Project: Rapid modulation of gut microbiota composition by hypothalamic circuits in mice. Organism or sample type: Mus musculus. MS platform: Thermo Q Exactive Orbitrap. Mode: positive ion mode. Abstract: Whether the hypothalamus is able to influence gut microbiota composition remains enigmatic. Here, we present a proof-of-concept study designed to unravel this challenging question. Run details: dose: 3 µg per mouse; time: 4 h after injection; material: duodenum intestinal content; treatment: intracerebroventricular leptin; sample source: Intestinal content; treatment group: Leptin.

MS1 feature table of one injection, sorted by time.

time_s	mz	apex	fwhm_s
174	462.233	1.4e5	16
174	163.056	1.3e5	20
174	114.037	1.3e5	29
174	116.053	1.3e5	13
174	228.123	1.2e5	17
174	403.197	1.2e5	13
174	165.062	1.0e5	13
174	175.107	1.0e5	23
174	380.192	9.7e4	16
174	122.027	9.6e4	23
174	151.075	8.7e4	17
174	122.060	8.0e4	39
174	718.537	6.8e4	16
174	454.175	5.0e4	13
174	401.181	4.9e4	23
174	415.218	4.9e4	13
174	280.191	4.3e4	20
177	203.102	2.4e5	17
177	326.134	2.1e5	13
177	675.333	1.4e5	13
177	371.192	1.4e5	20
177	424.254	1.0e5	10
177	420.222	7.6e4	13
177	373.208	6.0e4	29
177	470.297	5.3e4	30
180	233.113	8.7e5	13
180	406.170	5.8e5	13
180	210.149	3.9e5	16
180	120.065	3.2e5	20
180	272.160	1.9e5	16
180	666.385	1.8e5	16
180	108.081	1.8e5	23
180	460.218	1.6e5	16
180	263.069	1.4e5	13
180	448.217	1.3e5	20
180	552.339	1.2e5	16
184	215.103	8.4e5	16
184	102.091	8.0e5	187
184	162.054	3.8e5	23
184	343.197	3.0e5	23
184	375.129	2.9e5	23
184	198.076	2.6e5	23
184	627.370	1.5e5	16
184	317.189	1.2e5	26
184	147.076	1.1e5	42
184	260.124	7.9e4	16
184	172.097	4.7e4	13
184	211.133	4.0e4	20
187	360.362	8.7e5	10
187	84.057	6.5e5	29
187	283.103	4.1e5	13
187	83.081	3.7e5	13
187	83.040	2.7e5	16
187	162.128	1.9e5	23
187	330.300	8.7e4	16
187	110.020	6.9e4	59
187	502.498	5.3e4	308
187	166.097	4.9e4	62
190	76.074	7.3e5	10
190	91.051	2.1e5	16
190	308.221	1.7e5	13
190	616.329	8.0e4	16
190	131.081	7.9e4	16
190	167.118	4.5e4	127
193	496.309	1.5e6	19
193	514.283	1.4e6	23
193	130.159	1.4e6	32
193	496.272	1.1e6	23
193	375.187	4.5e5	13
193	174.124	2.2e5	13
193	371.228	1.8e5	42
193	157.097	1.7e5	16
193	212.139	1.6e5	32
193	288.155	1.4e5	19
193	117.066	6.2e4	20
193	208.119	5.6e4	95
193	176.113	4.7e4	229
193	137.071	4.6e4	55
197	61.042	1.6e6	10
197	240.069	6.5e5	16
197	263.160	1.4e5	16
197	318.279	1.2e5	16
197	180.088	1.0e5	23
197	514.233	6.0e4	13
200	61.027	1.3e6	10
200	125.096	1.0e6	13
200	103.063	4.1e5	13
200	560.336	3.1e5	13
200	300.192	2.6e5	16
200	298.346	2.3e5	13
200	152.071	2.2e5	16
200	527.369	2.1e5	13
200	286.176	2.1e5	19
200	304.150	2.0e5	16
200	510.344	1.6e5	13
200	92.002	1.5e5	26
200	464.249	1.3e5	16
200	252.159	1.0e5	19
200	198.124	8.3e4	29
200	75.100	6.8e4	39
200	521.512	6.2e4	91
200	478.261	6.2e4	32
200	242.138	5.6e4	13
200	222.135	4.7e4	127
200	167.081	4.2e4	131
203	515.315	1.6e6	13
203	100.076	1.3e6	62
203	698.354	3.8e5	26
203	480.278	3.2e5	13
203	435.191	2.3e5	13
203	201.087	2.0e5	13
203	176.110	1.3e5	13
203	227.102	1.1e5	46
203	447.222	9.1e4	13
203	463.221	8.5e4	13
203	401.203	7.3e4	16
203	270.145	6.1e4	23
203	208.133	5.5e4	19
203	152.082	5.5e4	39
203	130.061	4.7e4	19
203	269.107	4.5e4	78
203	151.087	4.1e4	36
206	170.117	1.6e6	16
206	224.084	8.9e5	13
206	118.068	6.6e5	13
206	320.127	4.3e5	13
206	498.290	3.1e5	16
206	357.213	2.6e5	16
206	210.149	2.5e5	16
206	168.065	1.7e5	52
206	136.112	1.2e5	19
206	209.128	8.4e4	13
206	553.335	6.6e4	26
206	303.173	6.3e4	19
206	403.218	5.7e4	16
206	76.076	4.6e4	166
210	139.050	1.8e6	13
210	486.233	8.3e5	13
210	190.071	7.1e5	13
210	240.036	6.7e5	16
210	104.053	6.3e5	16
210	283.103	5.7e5	13
210	220.100	2.3e5	52
210	113.071	1.7e5	19
210	264.232	1.6e5	13
210	176.038	1.5e5	23
210	239.114	1.1e5	13
210	397.244	9.2e4	32
210	247.129	8.6e4	10
210	431.250	8.4e4	13
210	134.027	8.4e4	13
210	364.186	7.4e4	13
210	290.154	6.8e4	16
210	413.239	6.1e4	26
210	242.032	6.1e4	16
210	357.177	6.0e4	19
210	156.138	4.3e4	42
213	272.124	1.6e6	16
213	366.336	1.1e6	13
213	242.284	9.9e5	13
213	368.352	9.2e5	13
213	126.066	8.8e5	16
213	180.138	6.4e5	20
213	370.368	3.7e5	10
213	148.060	2.4e5	13
213	240.159	2.3e5	13
213	395.167	1.6e5	16
213	244.129	1.4e5	20
213	207.186	1.2e5	13
213	190.050	6.6e4	16
213	373.208	5.4e4	33
213	220.118	4.3e4	13
216	342.336	1.8e6	13
216	228.268	7.8e5	13
216	240.123	1.8e5	16
216	367.238	1.5e5	13
216	320.294	1.5e5	16
216	340.321	1.4e5	13
216	364.321	1.1e5	23
216	272.113	7.9e4	13
216	417.234	4.9e4	13
219	353.083	1.3e6	16
219	140.071	8.5e5	13
219	454.266	4.9e5	16
219	393.151	2.1e5	13
219	193.170	1.5e5	23
219	330.300	1.3e5	10
219	486.292	1.2e5	16
219	504.207	1.1e5	13
219	108.081	1.1e5	20
219	331.161	1.0e5	16
219	103.955	9.5e4	49
219	286.139	8.7e4	16
219	276.101	7.5e4	26
219	399.224	4.6e4	13
219	718.536	4.5e4	49
219	475.240	4.2e4	16
219	691.509	4.2e4	26
223	428.389	1.1e6	13
223	125.096	8.7e5	26
223	115.050	7.1e5	13
223	257.113	6.1e5	13
223	152.050	5.5e5	20
223	154.123	3.1e5	16
223	529.294	3.0e5	26
223	647.339	1.7e5	20
223	476.217	1.4e5	13
223	251.106	1.1e5	13
223	154.061	8.1e4	16
223	131.016	7.4e4	23
223	110.060	5.6e4	36
223	514.321	5.0e4	36
226	414.373	9.2e5	13
226	234.079	6.0e5	16
226	426.373	3.3e5	20
226	152.107	2.3e5	26
226	144.175	1.6e5	16
226	178.159	1.2e5	10
226	512.267	1.1e5	23
229	306.111	7.5e5	16
229	200.237	4.8e5	13
229	446.224	2.7e5	16
229	498.325	2.2e5	13
229	212.128	2.0e5	16
229	286.176	1.4e5	13
229	412.357	1.1e5	16
229	316.186	1.0e5	13
229	428.352	1.0e5	10
229	424.357	9.1e4	13
229	227.154	9.0e4	13
229	690.505	7.1e4	43
229	390.300	4.7e4	26
229	548.325	4.7e4	36
229	122.060	4.2e4	30
232	430.404	1.6e6	13
232	440.250	1.9e5	20
232	402.198	9.5e4	13
232	81.042	9.4e4	56
232	392.315	8.5e4	13
232	232.181	8.3e4	26
232	192.175	7.3e4	23
232	415.218	7.2e4	16
232	503.301	5.1e4	36
232	95.057	4.5e4	52
236	102.066	6.8e5	69
236	416.388	4.8e5	10
236	326.207	3.3e5	16
236	392.173	1.8e5	13
236	179.154	1.7e5	20
236	334.176	1.4e5	10
236	371.192	1.2e5	20
236	205.170	1.1e5	16
236	196.108	9.4e4	20
236	183.076	7.6e4	13
236	316.150	7.2e4	20
236	196.133	6.9e4	20
236	349.248	6.5e4	20
236	195.113	5.9e4	16
236	550.340	5.7e4	23
236	97.076	4.5e4	176
239	186.185	1.1e6	16
239	482.293	7.5e5	52
239	220.169	6.4e5	16
239	257.165	2.3e5	13
239	350.138	1.1e5	16
239	326.170	1.1e5	23
239	84.066	7.4e4	59
239	176.143	6.5e4	16
239	442.266	6.1e4	20
239	182.092	4.1e4	33
242	132.102	1.8e6	17
242	226.123	1.1e6	13
242	464.282	8.3e5	52
242	212.118	3.5e5	10
242	155.154	3.0e5	13
242	580.243	2.6e5	20
242	403.164	2.5e5	16
242	144.138	2.1e5	13
242	236.201	1.5e5	13
242	211.108	1.4e5	16
242	545.293	1.4e5	17
242	172.169	1.3e5	13
242	372.347	9.4e4	23
242	562.319	8.4e4	13
242	129.331	5.8e4	36
246	196.112	5.7e5	13
246	83.058	4.4e5	13
246	186.222	3.5e5	20
246	222.185	3.3e5	17
246	165.139	1.1e5	20
246	227.139	6.8e4	30
246	500.319	6.6e4	16
246	526.265	6.1e4	13
246	534.357	5.0e4	26
246	81.064	4.8e4	147
249	128.143	1.0e6	13
249	180.138	4.1e5	17
249	83.081	2.1e5	26
249	243.149	1.9e5	10
249	178.123	1.6e5	13
249	184.112	1.4e5	10
249	142.159	1.2e5	10
249	164.143	1.2e5	10
249	329.182	7.6e4	16
252	129.139	6.5e5	10
252	188.201	5.3e5	13
252	481.363	3.6e5	13
252	162.128	3.1e5	13
252	104.053	2.7e5	13
252	240.196	2.4e5	16
252	446.399	2.2e5	10
252	194.154	2.0e5	20
252	191.154	1.7e5	16
252	206.154	5.8e4	16
252	204.150	4.0e4	20
255	312.191	8.8e5	20
255	414.336	6.2e5	13
255	444.383	5.6e5	16
255	496.272	4.7e5	20
255	514.283	2.7e5	23
255	496.327	1.9e5	23
255	326.109	1.7e5	13
255	239.139	1.6e5	20
255	375.187	1.3e5	20
255	208.170	1.0e5	20
255	513.353	9.6e4	20
255	503.315	9.5e4	26
255	215.139	9.3e4	39
255	254.211	8.5e4	10
255	359.192	7.4e4	23
255	187.123	6.2e4	16
255	387.187	5.4e4	16
259	178.134	1.5e6	16
259	88.039	5.1e5	26
259	261.108	2.8e5	16
259	226.144	2.5e5	16
259	442.368	1.3e5	23
259	204.142	1.1e5	20
259	332.298	1.1e5	16
259	412.305	8.3e4	16
259	184.133	6.6e4	46
259	148.060	6.3e4	13
259	172.206	5.9e4	26
262	84.081	1.6e6	69
262	515.315	8.0e5	39
262	534.309	7.4e5	13
262	513.299	3.3e5	16
262	781.379	3.2e5	13
262	284.294	3.0e5	16
262	767.400	3.0e5	13
262	498.288	2.8e5	33
262	219.097	2.2e5	16
262	244.129	1.9e5	16
262	158.100	1.8e5	23
262	526.287	1.1e5	26
262	320.160	1.1e5	13
262	417.234	9.1e4	20
262	478.261	7.7e4	43
262	158.154	4.7e4	26
262	343.197	4.3e4	16
265	166.072	6.6e5	13
265	269.101	5.9e5	16
265	138.042	5.5e5	10
265	163.123	4.8e5	16
265	312.130	4.3e5	13
265	60.045	4.1e5	69
265	155.107	3.3e5	16
265	792.575	2.0e5	23
265	372.347	1.8e5	16
265	180.088	1.6e5	23
265	67.025	1.2e5	16
265	318.147	1.1e5	16
265	92.002	8.8e4	16
265	788.542	6.5e4	16
265	378.132	4.8e4	13
265	199.108	4.3e4	23
265	188.092	4.0e4	52
268	404.142	6.8e5	13
268	83.040	2.1e5	33
268	868.458	1.5e5	23
268	141.113	1.2e5	16
268	169.076	1.1e5	16
268	324.289	9.3e4	55
268	794.589	8.8e4	33
268	573.356	7.9e4	23
272	137.050	1.7e6	16
272	118.086	1.6e6	10
272	137.088	8.3e5	16
272	160.170	6.9e5	20
272	137.002	5.8e5	16
272	137.037	5.8e5	16
272	60.081	3.7e5	108
272	110.035	3.1e5	16
272	196.170	3.0e5	26
272	636.343	2.8e5	16
272	764.543	2.6e5	23
272	373.208	2.4e5	23
272	290.134	1.9e5	20
272	634.327	1.9e5	16
272	342.300	1.4e5	26
